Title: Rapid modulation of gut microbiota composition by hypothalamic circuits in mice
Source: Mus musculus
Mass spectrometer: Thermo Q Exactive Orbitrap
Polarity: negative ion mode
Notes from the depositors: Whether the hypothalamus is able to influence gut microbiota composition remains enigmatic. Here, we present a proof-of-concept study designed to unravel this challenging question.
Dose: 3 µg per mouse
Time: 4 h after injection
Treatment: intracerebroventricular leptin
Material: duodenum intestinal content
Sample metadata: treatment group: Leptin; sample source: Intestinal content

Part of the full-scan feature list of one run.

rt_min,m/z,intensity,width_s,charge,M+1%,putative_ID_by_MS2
0.24,91.0044,5.7e7,19,-,-,
0.46,86.0001,1.2e6,32,-,-,
0.46,68.9958,9.1e5,36,-,-,
0.51,146.9671,8.0e6,16,-,-,
0.57,132.8691,8.8e5,39,-,-,
0.57,80.9753,8.1e5,66,-,-,
0.62,86.0002,1.2e6,16,-,-,
0.78,91.0044,8.8e7,50,1,0,
0.84,465.3051,3.7e7,10,1,30,
0.84,265.1476,4.7e6,10,-,-,
0.84,293.1787,1.3e6,17,1,16,
0.84,309.1739,1.1e6,10,-,-,
0.89,325.1846,5.5e6,10,-,-,
0.89,339.2003,5.5e6,10,-,-,
0.89,303.2330,1.2e6,10,-,-,
0.95,399.2756,2.6e6,14,-,-,
0.95,616.4633,2.6e6,10,1,36,
1.01,407.2804,4.8e6,10,-,-,
1.01,92.0077,2.0e6,27,-,-,
1.01,321.2106,7.2e5,20,-,-,
1.07,498.2896,3.0e7,10,1,29,
1.07,512.2684,1.5e7,10,1,29,C26H42NO7S-
1.07,149.9956,1.2e7,30,1,5,
1.07,277.1225,7.7e5,14,-,-,
1.12,126.9372,1.5e6,17,-,-,
1.12,128.9343,9.7e5,30,-,-,
1.18,61.9882,7.1e6,10,-,-,
1.23,451.2702,9.8e6,13,1,25,
1.23,221.0128,9.4e6,17,1,5,
1.23,468.2601,6.5e6,10,-,-,
1.23,441.2413,1.0e6,10,1,25,
1.29,182.9894,1.2e8,16,1,3,
1.29,228.9944,7.8e7,16,1,4,
1.29,514.2839,1.4e7,13,1,27,
1.29,437.2910,8.7e6,10,1,25,C25H41O6-
1.29,245.9841,2.3e6,13,-,-,
1.29,132.9930,2.3e6,16,-,-,
1.29,125.9301,1.5e6,13,-,-,
1.29,166.9947,9.7e5,16,-,-,
1.34,117.0571,5.4e7,10,-,-,
1.34,129.0571,4.1e7,10,-,-,
1.34,172.0991,1.7e7,13,-,-,
1.34,131.0726,8.8e6,13,-,-,
1.34,83.0255,3.8e6,10,-,-,
1.34,187.0985,2.3e6,13,-,-,
1.34,158.0833,2.1e6,10,-,-,
1.34,124.9562,1.1e6,23,-,-,
1.40,91.0043,8.2e7,47,-,-,
1.40,103.0411,4.8e6,13,1,3,
1.40,202.1092,1.2e6,10,-,-,
1.40,145.0517,9.3e5,17,-,-,
1.40,144.9246,7.2e5,13,-,-,
1.45,465.3047,2.5e7,10,-,-,
1.45,190.0551,5.5e6,13,-,-,
1.45,405.2646,3.7e6,13,-,-,
1.45,813.5539,1.7e6,17,-,-,
1.45,241.1085,1.1e6,13,-,-,
1.51,112.9869,6.3e7,13,1,2,
1.51,135.9721,2.6e7,13,1,2,
1.51,453.2858,1.2e7,13,1,26,
1.51,815.5696,8.4e6,10,-,-,cholic acid; C24H40O5 [2M-H]-
1.51,217.0656,4.8e6,13,-,-,C8H13N2O3S-
1.51,409.1904,1.4e6,10,-,-,
1.51,311.1685,8.0e5,10,-,-,
1.57,131.0362,8.6e6,10,-,-,
1.57,273.0200,8.4e6,20,1,6,
1.57,130.0522,6.1e6,10,-,-,
1.57,385.2232,5.2e6,13,-,-,C20H33O7-
1.57,135.0311,4.2e6,17,-,-,
1.57,407.2803,3.2e6,10,1,25,
1.57,89.0222,2.3e6,13,-,-,
1.57,147.0674,2.0e6,10,-,-,
1.57,255.0097,1.4e6,17,-,-,
1.57,89.0280,1.2e6,20,-,-,
1.57,393.1952,9.4e5,13,1,18,
1.57,235.0282,9.4e5,13,-,-,
1.62,89.0250,1.9e8,20,1,2,
1.62,129.0206,3.0e6,13,-,-,
1.62,162.0240,1.9e6,17,-,-,
1.62,115.0413,1.8e6,13,-,-,
1.68,321.0437,5.4e6,13,1,14,
1.68,337.0386,1.7e6,13,-,-,
1.68,469.2801,1.3e6,20,1,27,
1.73,218.1039,2.1e7,10,1,9,
1.73,281.0988,3.9e6,10,-,-,
1.73,254.0800,2.8e6,10,-,-,
1.73,163.0260,2.2e6,13,-,-,
1.73,207.0516,1.5e6,17,-,-,
1.73,464.3011,1.4e6,10,-,-,
1.73,188.0936,9.1e5,10,-,-,
1.79,91.0044,6.0e7,13,-,-,
1.79,115.0049,4.2e6,13,-,-,
1.79,259.1295,2.1e6,10,-,-,
1.84,159.0309,1.1e6,13,-,-,
1.84,462.2854,7.3e5,10,-,-,
1.90,117.0207,4.2e8,10,1,5,
1.90,514.2835,8.3e6,13,1,31,
1.90,111.0214,7.5e6,10,-,-,
1.90,301.0151,5.9e6,10,-,-,
1.90,61.9883,3.9e6,27,-,-,
